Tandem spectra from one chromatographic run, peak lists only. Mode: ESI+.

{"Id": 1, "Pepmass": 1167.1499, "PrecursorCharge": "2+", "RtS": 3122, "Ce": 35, "peak_mz": [1137.4939,1271.3157,1838.3729,1845.4929,1867.6951,1915.2468,1921.6370,1954.2528,1962.2849,1965.6083,1969.7332,1976.1254,1987.2732,1988.5553,1989.8734,1991.6058,1996.0546,1999.1979], "rel_int": [5,3,4,6,14,4,4,6,13,8,4,12,5,3,6,100,6,8]}

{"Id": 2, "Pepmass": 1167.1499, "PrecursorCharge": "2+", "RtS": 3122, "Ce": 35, "peak_mz": [1815.5309,1862.2625,1918.7743,1932.7843,1935.2219,1956.1526,1964.8160,1965.6923,1968.2667,1971.9047,1973.3156,1976.5593,1983.5231,1991.2921,1994.7650,1995.8458,1997.5002,1999.7938], "rel_int": [4,45,7,37,9,4,4,16,6,5,41,8,4,35,14,4,100,8]}

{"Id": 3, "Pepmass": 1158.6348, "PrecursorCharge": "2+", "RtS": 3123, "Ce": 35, "peak_mz": [1058.5433,1059.6323,1142.5422,1143.5425,1261.7047,1262.7246,1891.3411,1944.4125,1956.7693,1964.7816,1976.0494,1982.1730,1983.3456,1986.5311,1991.3723,1994.3494,1995.0647,1997.0826], "rel_int": [22,17,51,100,19,20,92,18,42,32,30,19,35,38,62,49,17,30]}

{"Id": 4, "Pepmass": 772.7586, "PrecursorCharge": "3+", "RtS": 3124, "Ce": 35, "peak_mz": [581.1158,630.6013,723.5349,908.6220,909.5888,921.8046,1057.6235,1058.5225,1084.8306,1260.5509,1261.7334,1905.7130,1958.9509,1966.2874,1983.9923,1985.5372,1988.9270,1998.5604], "rel_int": [8,46,80,11,9,10,13,17,24,18,8,23,9,12,14,100,25,24]}

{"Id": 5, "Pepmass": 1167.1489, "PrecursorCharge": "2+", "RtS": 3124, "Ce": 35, "peak_mz": [1084.7711,1149.5286,1295.7307,1823.4474,1847.3646,1887.3092,1928.7355,1934.3473,1936.2921,1939.0823,1958.9369,1960.0417,1976.9540,1980.5735,1987.5194,1991.3397,1993.9939,1999.4973], "rel_int": [21,23,21,33,49,24,58,28,30,100,51,32,89,33,32,23,44,22]}

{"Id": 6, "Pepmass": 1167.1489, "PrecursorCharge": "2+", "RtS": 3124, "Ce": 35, "peak_mz": [1128.8551,1151.5583,1854.1765,1879.9948,1918.0305,1919.4344,1922.9504,1933.5431,1938.6505,1941.7386,1958.3856,1963.1277,1982.1193,1988.9227,1990.0013,1990.9283,1993.3627,1999.6036], "rel_int": [23,18,13,13,22,19,94,19,13,37,46,51,16,67,23,47,100,21]}

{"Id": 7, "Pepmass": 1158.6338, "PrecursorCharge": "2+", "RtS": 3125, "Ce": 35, "peak_mz": [1058.6041,1059.6104,1142.5195,1260.3738,1261.6370,1862.7069,1920.6775,1921.6571,1926.9369,1937.6649,1939.8948,1949.6649,1953.8992,1962.9835,1977.1549,1981.8297,1993.7609,1995.9401], "rel_int": [15,13,14,17,16,32,15,10,11,11,69,19,62,36,24,21,100,42]}

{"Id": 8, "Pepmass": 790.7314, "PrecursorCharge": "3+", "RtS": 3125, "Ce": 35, "peak_mz": [715.2422,947.9133,948.9133,1072.3075,1111.2522,1824.1072,1882.3889,1890.7338,1892.8175,1900.1285,1950.1169,1953.3392,1975.6975,1984.8690,1986.9529,1991.6930,1995.2479,1998.8698], "rel_int": [53,11,17,58,19,13,19,16,12,15,64,100,16,11,13,10,13,26]}

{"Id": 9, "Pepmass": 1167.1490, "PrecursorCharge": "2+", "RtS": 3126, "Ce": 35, "peak_mz": [1197.4661,1863.3367,1882.1439,1925.6697,1940.6991,1942.9055,1953.0192,1958.8270,1970.7032,1972.6378,1974.6305,1975.8370,1982.0989,1983.3544,1985.7872,1987.8361,1991.3046,1994.6918], "rel_int": [4,3,5,8,4,6,13,4,11,6,23,5,4,100,3,9,7,12]}

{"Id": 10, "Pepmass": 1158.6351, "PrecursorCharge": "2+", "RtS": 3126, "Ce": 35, "peak_mz": [1059.5243,1060.5510,1125.9058,1142.6184,1143.7711,1261.6917,1945.3463,1948.5526,1961.2804,1966.8182,1971.0559,1973.9827,1975.9329,1983.5140,1986.0505,1993.7307,1995.7542,1997.1547], "rel_int": [12,10,10,32,37,9,11,16,100,11,31,19,9,19,19,14,10,27]}

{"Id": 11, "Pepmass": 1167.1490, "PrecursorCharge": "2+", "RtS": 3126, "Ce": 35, "peak_mz": [1879.6414,1931.3196,1938.4628,1944.7565,1951.0853,1954.1809,1959.2698,1966.6097,1969.4982,1983.0074,1983.8439,1984.7278,1987.9781,1989.8167,1993.6522,1995.6984,1997.9930,1999.1683], "rel_int": [9,15,8,8,26,10,76,10,9,31,9,21,6,15,100,17,35,44]}

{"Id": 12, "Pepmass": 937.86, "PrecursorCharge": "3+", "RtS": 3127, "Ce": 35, "peak_mz": [731.1467,830.3955,859.0195,898.6080,1035.1724,1185.5781,1290.6732,1826.8680,1865.1115,1940.0710,1943.7869,1946.8777,1951.0465,1953.4827,1987.5833,1994.3004,1997.2361,1998.1869], "rel_int": [19,20,25,100,30,37,51,23,24,29,22,98,41,28,51,41,30,22]}

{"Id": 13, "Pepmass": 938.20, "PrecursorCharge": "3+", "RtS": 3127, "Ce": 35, "peak_mz": [830.5689,859.2060,861.0488,898.5833,1035.1477,1035.8538,1094.7052,1151.8188,1185.8400,1290.6925,1291.3778,1350.6941,1930.1062,1980.0951,1988.9186,1991.9972,1993.0442,1999.5216], "rel_int": [44,22,17,100,43,20,14,15,69,42,64,20,13,49,43,32,14,18]}

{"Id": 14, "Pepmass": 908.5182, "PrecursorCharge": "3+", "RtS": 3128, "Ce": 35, "peak_mz": [653.3854,864.7455,1908.0297,1935.2522,1944.7112,1953.6188,1956.7281,1961.3044,1963.6018,1987.4564,1988.3893,1990.0251,1992.3390,1993.4221,1995.1785,1996.4276,1997.5175,1998.3899], "rel_int": [14,18,26,8,19,9,8,15,25,54,14,49,12,8,100,8,8,30]}

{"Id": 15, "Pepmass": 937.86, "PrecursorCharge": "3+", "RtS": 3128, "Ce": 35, "peak_mz": [830.3188,860.8156,898.5756,1035.1361,1094.6221,1185.6133,1290.8375,1881.2952,1932.0980,1935.2367,1952.4807,1967.6262,1973.0164,1980.0720,1986.7272,1990.5992,1992.3250,1994.5155], "rel_int": [27,31,55,37,20,49,73,100,47,40,23,51,60,30,39,39,55,21]}

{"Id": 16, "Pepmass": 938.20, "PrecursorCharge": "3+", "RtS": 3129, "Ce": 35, "peak_mz": [773.8970,830.4883,898.8130,1035.0532,1094.7968,1151.7733,1186.0739,1290.6730,1291.3328,1888.6666,1916.4144,1961.9845,1966.8333,1967.5409,1971.2064,1978.5945,1981.0343,1990.8700], "rel_int": [7,12,30,11,8,9,26,18,17,6,7,10,100,11,23,59,8,22]}

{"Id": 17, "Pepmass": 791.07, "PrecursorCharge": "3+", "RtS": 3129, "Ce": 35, "peak_mz": [715.2183,741.2150,948.3423,1061.6836,1072.0459,1072.7021,1111.3284,1905.8738,1909.1624,1917.5287,1918.6923,1938.9801,1966.0911,1973.3256,1978.8503,1980.0056,1985.9830,1997.4089], "rel_int": [100,14,12,9,53,35,9,13,19,8,7,13,15,20,10,10,33,18]}

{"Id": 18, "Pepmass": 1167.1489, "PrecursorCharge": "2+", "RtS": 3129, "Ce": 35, "peak_mz": [1840.4132,1848.5079,1853.2672,1872.0253,1918.4867,1919.1556,1929.2145,1932.0007,1933.3021,1960.8309,1968.3138,1973.9821,1975.4730,1979.0289,1984.1901,1993.3480,1996.3918,1998.0460], "rel_int": [46,41,20,22,17,47,15,21,16,19,19,43,100,91,14,58,98,66]}

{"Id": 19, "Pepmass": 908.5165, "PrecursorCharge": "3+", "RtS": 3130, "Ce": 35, "peak_mz": [653.3359,842.9307,864.7955,970.6736,1032.7819,1039.7151,1134.1738,1920.5604,1921.7902,1928.0535,1937.5785,1943.8322,1951.8250,1970.7806,1989.0565,1991.0699,1994.1974,1994.8883], "rel_int": [37,21,26,19,29,28,16,20,18,13,43,19,100,31,45,60,21,13]}

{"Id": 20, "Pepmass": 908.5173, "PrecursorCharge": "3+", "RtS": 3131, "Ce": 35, "peak_mz": [583.5170,880.6351,1039.7722,1846.0714,1904.4026,1910.5326,1927.9271,1944.0021,1948.7087,1955.4476,1961.8241,1966.3292,1971.0135,1972.2102,1988.7214,1995.4705,1997.3132,1999.5393], "rel_int": [9,7,7,7,100,29,15,6,6,12,10,7,9,20,8,89,14,29]}

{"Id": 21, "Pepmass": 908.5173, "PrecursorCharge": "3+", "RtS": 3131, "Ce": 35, "peak_mz": [635.4166,653.4064,842.9973,864.8787,970.5729,1032.5834,1036.2290,1039.6521,1134.2271,1614.7858,1928.8752,1950.8356,1963.0531,1967.5173,1984.6234,1987.4343,1994.1849,1999.7247], "rel_int": [16,100,63,83,36,66,62,75,31,24,60,21,28,31,31,28,32,16]}

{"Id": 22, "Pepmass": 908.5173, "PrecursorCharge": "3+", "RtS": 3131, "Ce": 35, "peak_mz": [653.3934,654.4493,843.2507,865.0909,970.7001,1032.6174,1033.6628,1036.4263,1039.6404,1040.7457,1134.7515,1614.8210,1967.8347,1985.6364,1987.1018,1988.7904,1993.5037,1995.4664], "rel_int": [100,20,83,95,49,60,18,79,71,26,24,21,17,16,76,41,40,16]}

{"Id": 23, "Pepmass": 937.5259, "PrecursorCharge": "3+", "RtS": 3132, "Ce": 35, "peak_mz": [830.4887,860.9396,898.6054,1035.1370,1185.6970,1290.6530,1905.3323,1914.3937,1924.3365,1946.2252,1953.3436,1959.7351,1966.6876,1989.7869,1993.5602,1995.5833,1998.1031,1999.4070], "rel_int": [46,37,100,78,38,43,39,39,58,34,43,61,40,37,89,44,44,52]}

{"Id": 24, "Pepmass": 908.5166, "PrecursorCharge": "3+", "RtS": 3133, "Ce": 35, "peak_mz": [653.5203,842.9075,864.7837,970.5262,1032.5916,1036.1088,1039.6139,1134.1725,1615.1365,1840.5001,1921.0325,1927.1454,1954.0710,1962.7097,1971.6002,1989.8658,1993.7675,1999.6868], "rel_int": [90,90,88,45,65,82,100,34,29,43,37,36,33,28,28,28,31,27]}

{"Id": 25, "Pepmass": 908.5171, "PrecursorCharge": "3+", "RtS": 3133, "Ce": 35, "peak_mz": [583.3412,635.4151,653.3705,843.0806,864.8553,970.6155,1032.7095,1036.1482,1039.6138,1040.8549,1134.0277,1134.7550,1614.8661,1923.4958,1956.3583,1983.6985,1991.9696,1996.8846], "rel_int": [13,15,93,85,76,37,66,49,65,14,25,13,16,12,21,59,100,28]}

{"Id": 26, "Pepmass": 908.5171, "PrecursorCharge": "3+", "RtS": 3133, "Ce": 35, "peak_mz": [1821.2072,1881.9958,1893.7738,1905.1531,1922.5021,1923.8392,1951.3326,1954.6005,1955.8684,1959.0260,1969.6917,1971.2213,1974.2283,1982.7571,1987.4187,1991.9530,1994.1527,1996.8292], "rel_int": [11,12,19,8,18,11,10,9,8,15,100,13,45,9,8,11,9,8]}

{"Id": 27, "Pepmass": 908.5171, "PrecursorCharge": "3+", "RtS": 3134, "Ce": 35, "peak_mz": [653.3723,654.4374,842.9783,843.6108,865.0712,970.4327,971.0637,1032.5507,1033.6874,1036.3707,1039.6116,1040.7040,1134.0538,1923.1149,1946.4343,1970.5978,1986.5575,1996.2343], "rel_int": [100,23,66,22,80,15,23,49,26,69,80,27,18,22,24,16,31,47]}

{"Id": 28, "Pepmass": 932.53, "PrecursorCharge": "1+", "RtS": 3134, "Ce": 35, "peak_mz": [443.1108,541.5522,557.2641,573.8918,591.4323,643.5927,670.4217,688.3911,725.7144,756.5598,773.5984,781.6208,783.3467,784.3516,801.4982,865.5804,897.0291,914.6714], "rel_int": [11,16,13,22,17,7,37,53,10,12,10,9,18,16,100,7,10,20]}

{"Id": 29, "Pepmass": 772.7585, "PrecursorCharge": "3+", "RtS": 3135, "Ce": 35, "peak_mz": [475.2206,580.7471,583.4702,630.3636,723.0790,908.6001,921.5109,1057.5571,1084.0852,1160.6482,1259.6216,1893.6581,1940.6461,1954.1902,1977.4358,1985.0494,1991.5936,1993.5131], "rel_int": [18,16,13,88,100,34,21,49,27,12,56,21,26,16,15,15,36,32]}

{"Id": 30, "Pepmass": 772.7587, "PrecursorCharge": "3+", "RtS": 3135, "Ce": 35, "peak_mz": [630.3098,723.0262,1057.6772,1259.5103,1813.4055,1938.9454,1941.7858,1943.6736,1950.7186,1952.3689,1966.3821,1981.6691,1982.3831,1986.7064,1987.8104,1993.2645,1994.0870,1995.3490], "rel_int": [9,17,4,9,13,6,5,45,15,5,31,7,100,7,5,7,64,5]}

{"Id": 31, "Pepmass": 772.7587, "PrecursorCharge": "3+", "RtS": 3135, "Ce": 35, "peak_mz": [475.1873,580.8251,583.4731,630.4471,723.1885,908.4827,921.6786,1032.6300,1057.6095,1058.6785,1084.0344,1084.7007,1259.6168,1260.6841,1970.8484,1991.1766,1992.2655,1994.2365], "rel_int": [10,12,11,74,100,27,13,12,39,13,13,10,39,11,9,27,20,13]}

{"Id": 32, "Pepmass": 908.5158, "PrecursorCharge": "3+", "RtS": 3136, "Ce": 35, "peak_mz": [635.4173,653.3640,842.9199,843.5269,864.8679,970.4712,971.2090,1032.6191,1036.1696,1039.6351,1134.1021,1615.0793,1909.1012,1956.4659,1983.2487,1990.1584,1994.0734,1996.4708], "rel_int": [14,100,67,27,64,37,15,72,52,95,26,19,22,16,20,16,49,14]}

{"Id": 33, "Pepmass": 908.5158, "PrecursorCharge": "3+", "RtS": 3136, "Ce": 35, "peak_mz": [583.4235,880.5886,890.5696,1897.3958,1915.7372,1921.6405,1934.0497,1934.7552,1948.5209,1954.9626,1955.7766,1973.0931,1981.6454,1988.5033,1990.1207,1990.7423,1993.0978,1997.1139], "rel_int": [32,40,21,42,25,20,59,31,20,76,42,53,40,63,100,24,35,28]}

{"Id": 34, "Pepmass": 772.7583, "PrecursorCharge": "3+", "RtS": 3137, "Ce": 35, "peak_mz": [580.9128,630.2641,723.1312,908.5303,1057.5719,1084.0869,1160.6378,1259.6948,1260.6971,1835.6804,1908.9504,1934.6063,1959.6796,1960.7399,1963.8964,1971.2841,1977.0148,1990.9594], "rel_int": [12,69,87,25,36,20,9,52,9,11,19,23,20,100,11,11,69,30]}

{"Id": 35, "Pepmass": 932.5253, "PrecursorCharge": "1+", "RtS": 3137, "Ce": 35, "peak_mz": [339.2028,410.3100,442.7048,470.2805,541.3965,557.3332,574.2151,591.3082,660.4149,670.4482,671.4367,688.3652,725.5731,773.4616,783.5441,784.3566,801.3854,914.5287], "rel_int": [13,8,6,6,11,12,10,15,5,37,5,55,10,13,16,12,100,16]}

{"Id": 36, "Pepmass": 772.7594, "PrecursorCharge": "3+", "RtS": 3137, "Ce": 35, "peak_mz": [630.3587,723.0926,1259.8717,1770.7058,1901.9591,1915.0455,1920.0758,1921.3210,1966.5175,1969.8180,1971.0867,1974.5891,1978.9432,1983.8392,1990.1833,1992.0211,1996.7073,1999.9406], "rel_int": [18,28,10,15,16,37,45,10,28,53,20,13,18,45,100,13,18,32]}

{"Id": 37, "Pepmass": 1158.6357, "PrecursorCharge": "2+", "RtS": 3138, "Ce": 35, "peak_mz": [1009.5396,1057.6018,1241.6262,1259.7516,1841.9742,1918.3665,1921.6609,1940.7190,1943.4528,1944.6404,1948.2098,1951.6427,1972.3019,1975.8500,1980.9073,1995.3566,1997.2374,1998.8884], "rel_int": [10,85,14,100,9,23,21,22,9,12,22,13,14,9,12,16,31,13]}

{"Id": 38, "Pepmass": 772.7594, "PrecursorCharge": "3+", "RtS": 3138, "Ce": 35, "peak_mz": [475.3140,580.8150,630.4637,723.1365,723.9183,908.5676,921.6642,1057.6067,1084.2479,1259.6605,1260.7344,1918.6088,1968.6969,1973.6456,1976.2430,1984.3009,1996.8693,1998.8263], "rel_int": [10,16,86,100,10,27,10,42,20,41,12,16,12,12,14,68,13,22]}

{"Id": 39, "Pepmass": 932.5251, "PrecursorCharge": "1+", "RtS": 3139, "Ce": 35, "peak_mz": [339.2766,443.2292,470.3140,541.2597,557.4476,574.3677,591.3632,660.4881,670.4487,671.3557,673.3973,688.3146,773.3947,783.4904,784.4677,801.3431,897.5284,914.6600], "rel_int": [10,5,9,14,14,14,13,7,41,6,6,49,11,16,8,100,5,7]}

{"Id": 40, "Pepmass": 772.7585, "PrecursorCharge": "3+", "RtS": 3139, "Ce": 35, "peak_mz": [580.9583,630.3873,723.0060,908.6608,921.5898,1057.4807,1084.2373,1259.7721,1858.3951,1931.4454,1945.4037,1960.1071,1967.0426,1979.2504,1981.4358,1985.9432,1995.9706,1997.6688], "rel_int": [12,62,100,23,15,41,18,36,18,35,39,40,27,52,14,16,28,26]}

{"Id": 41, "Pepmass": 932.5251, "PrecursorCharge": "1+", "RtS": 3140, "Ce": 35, "peak_mz": [339.1831,541.2926,557.3593,573.4991,574.3130,591.2385,670.3784,671.3941,688.3231,689.3278,773.4190,783.4708,784.4202,785.4829,801.3839,802.3823,914.4698,915.5776], "rel_int": [12,16,15,7,9,13,37,25,44,24,16,16,17,8,100,62,7,9]}

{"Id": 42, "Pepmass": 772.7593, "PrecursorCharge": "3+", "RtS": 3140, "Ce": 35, "peak_mz": [630.1176,723.0748,1828.6595,1895.1469,1899.9822,1941.6614,1955.3708,1957.1521,1967.8694,1970.0626,1974.9343,1978.2999,1982.5175,1985.1525,1990.3352,1996.2278,1997.6804,1998.7162], "rel_int": [19,27,13,11,26,12,33,27,14,17,12,41,100,15,74,10,25,17]}

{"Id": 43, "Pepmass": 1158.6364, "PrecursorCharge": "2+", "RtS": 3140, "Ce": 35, "peak_mz": [682.5631,1057.6973,1083.9126,1259.6270,1841.9413,1884.8108,1914.7819,1967.1575,1967.7867,1975.4213,1977.0168,1979.2802,1982.2092,1987.2274,1992.5427,1993.4803,1994.1710,1999.1625], "rel_int": [13,91,23,100,17,13,13,21,8,17,9,26,14,38,37,26,10,8]}

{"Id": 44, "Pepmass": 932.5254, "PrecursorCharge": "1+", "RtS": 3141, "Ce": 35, "peak_mz": [339.2372,541.2426,557.2492,558.3525,574.2321,591.3773,592.4164,670.3890,671.4932,688.3686,689.4597,773.7296,783.5722,784.6406,785.5373,801.3885,802.4603,915.4393], "rel_int": [10,14,13,11,15,11,14,29,36,33,34,11,10,17,9,63,100,16]}

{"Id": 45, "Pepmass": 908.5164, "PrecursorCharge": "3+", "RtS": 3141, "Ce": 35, "peak_mz": [635.4703,653.3632,654.3785,842.9641,843.6454,865.1283,970.7875,1032.6792,1033.6660,1036.3018,1039.6001,1040.6141,1947.4075,1948.8806,1957.2723,1985.5417,1994.9745,1997.8177], "rel_int": [18,84,25,44,41,100,38,49,27,79,68,35,28,23,21,28,31,29]}

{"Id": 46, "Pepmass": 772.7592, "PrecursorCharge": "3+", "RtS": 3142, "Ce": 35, "peak_mz": [475.3310,583.4487,630.3672,631.0048,723.1738,908.6345,909.5696,921.7338,1057.5205,1058.6433,1084.2914,1259.6995,1928.9583,1966.1804,1970.2240,1984.1726,1985.3074,1987.0286], "rel_int": [21,16,92,16,100,32,15,16,38,14,34,52,14,23,16,29,63,13]}

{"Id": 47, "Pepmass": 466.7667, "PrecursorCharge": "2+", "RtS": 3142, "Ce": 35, "peak_mz": [245.2095,401.1568,457.7786,541.3514,688.4705,801.3734], "rel_int": [4,9,2,3,29,100]}

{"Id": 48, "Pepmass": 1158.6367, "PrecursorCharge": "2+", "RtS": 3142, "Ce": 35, "peak_mz": [865.4595,1057.6478,1084.0791,1259.6873,1841.8512,1881.3165,1904.9369,1918.0724,1936.9124,1940.2140,1945.8839,1948.1135,1954.4338,1955.1277,1955.9703,1960.0436,1974.9117,1998.5183], "rel_int": [7,65,11,89,17,27,12,20,14,8,21,7,8,17,13,100,49,13]}

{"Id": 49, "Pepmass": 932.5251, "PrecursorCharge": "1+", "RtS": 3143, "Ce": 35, "peak_mz": [339.2562,443.1098,541.3141,557.3552,574.1682,591.3770,670.4127,671.4443,688.4235,689.3694,726.5807,773.4161,783.5023,784.5283,801.4091,802.4514,914.4166,915.5703], "rel_int": [12,8,13,12,13,14,36,24,43,23,7,13,13,22,100,63,15,10]}

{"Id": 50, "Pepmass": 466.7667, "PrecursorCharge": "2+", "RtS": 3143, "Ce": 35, "peak_mz": [245.2421,401.1783,457.7572,541.3837,688.3992,801.3691], "rel_int": [5,8,6,5,36,100]}

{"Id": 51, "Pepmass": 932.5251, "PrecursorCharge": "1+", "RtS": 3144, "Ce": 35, "peak_mz": [443.0999,592.4764,661.3299,670.3721,671.4922,672.5172,688.3654,689.3973,690.3764,775.4911,784.4694,785.4666,786.5807,801.3907,802.4271,803.4721,915.4906,916.6183], "rel_int": [11,11,10,21,28,26,11,39,37,15,19,23,14,14,81,100,11,12]}

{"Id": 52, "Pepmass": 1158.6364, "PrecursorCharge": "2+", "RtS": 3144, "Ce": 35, "peak_mz": [1057.5964,1058.5254,1084.2878,1259.7919,1260.7925,1895.2878,1908.2567,1923.3536,1941.1277,1945.4093,1946.9303,1950.0819,1973.0193,1985.5211,1989.7253,1992.8771,1993.9432,1995.0001], "rel_int": [26,11,13,52,30,36,27,59,24,27,18,15,26,26,12,100,55,27]}

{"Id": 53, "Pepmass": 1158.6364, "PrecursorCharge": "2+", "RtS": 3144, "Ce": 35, "peak_mz": [1250.0046,1892.2975,1912.3429,1934.5482,1937.2355,1947.1917,1955.1049,1965.7078,1968.8492,1972.5656,1974.0867,1975.3132,1979.8363,1981.8163,1982.7462,1985.1376,1989.6390,1999.5515], "rel_int": [9,36,15,84,24,16,51,9,10,36,17,26,100,80,11,19,16,74]}

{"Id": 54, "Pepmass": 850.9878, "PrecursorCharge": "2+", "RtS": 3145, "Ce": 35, "peak_mz": [437.0822,441.4204,550.2382,607.3106,632.9686,721.8705,731.1393,735.8726,742.4794,778.4543,792.4807,803.3239,898.7084,959.5529,1016.4717,1151.8220,1260.7649,1470.8682], "rel_int": [5,13,10,7,20,5,11,42,12,5,100,18,24,14,3,20,78,52]}

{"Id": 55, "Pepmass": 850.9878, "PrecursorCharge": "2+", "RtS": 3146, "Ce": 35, "peak_mz": [441.3775,550.2694,607.2249,632.9332,731.0854,735.9194,742.4609,778.4081,792.5014,803.2862,898.6539,959.5944,1034.6334,1094.7363,1151.8235,1260.7437,1470.8116,1471.9216], "rel_int": [9,12,7,19,10,38,15,5,100,15,18,19,5,6,18,56,46,8]}

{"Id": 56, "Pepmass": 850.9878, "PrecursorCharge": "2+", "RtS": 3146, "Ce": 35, "peak_mz": [441.3644,550.2148,633.1856,722.0396,731.2925,736.0318,742.3892,792.6364,803.2990,898.6545,899.8495,959.5781,1151.7638,1152.7885,1260.7323,1261.7247,1470.8588,1471.8970], "rel_int": [8,8,15,5,12,37,7,100,11,13,4,10,14,5,33,21,26,21]}

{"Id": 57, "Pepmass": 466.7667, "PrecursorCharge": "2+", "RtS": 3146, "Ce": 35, "peak_mz": [245.2048,392.3054,401.1774,443.6046,457.7108,541.3752,688.4053,801.3633], "rel_int": [5,4,4,4,6,5,30,100]}

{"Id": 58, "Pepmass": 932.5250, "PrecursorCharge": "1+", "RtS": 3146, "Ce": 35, "peak_mz": [339.3315,574.2148,575.2527,670.4531,671.3834,672.4291,688.3937,689.3550,690.3572,775.5007,783.6817,784.7272,785.3865,801.5845,802.3534,803.5146,915.4775,916.5252], "rel_int": [11,11,19,19,25,22,15,35,32,13,12,11,19,15,85,100,12,18]}

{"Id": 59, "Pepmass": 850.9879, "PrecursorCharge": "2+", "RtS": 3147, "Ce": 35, "peak_mz": [437.1409,441.3029,550.3078,607.2462,632.9288,721.8980,731.0530,735.8780,742.4874,792.3822,793.0943,803.3566,898.6927,959.6638,1094.7825,1151.9016,1260.7720,1470.8479], "rel_int": [5,11,14,6,21,5,13,42,11,100,9,16,20,19,7,19,55,45]}

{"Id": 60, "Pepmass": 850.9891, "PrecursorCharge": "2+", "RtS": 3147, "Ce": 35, "peak_mz": [437.1729,441.4171,550.1750,607.2377,632.9925,730.9812,735.8905,742.4728,778.4638,792.3951,803.3266,898.6580,959.7454,1094.8640,1151.8527,1260.7028,1470.2916,1470.9357], "rel_int": [4,9,10,4,17,8,33,9,6,100,16,17,16,4,17,59,5,43]}

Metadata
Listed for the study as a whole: food metagenome, blank sample
Mass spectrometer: LTQ-FT (Thermo Fisher Scientific)
Run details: food: Lactic acid bacteria beverages; organism: food metagenome
Project: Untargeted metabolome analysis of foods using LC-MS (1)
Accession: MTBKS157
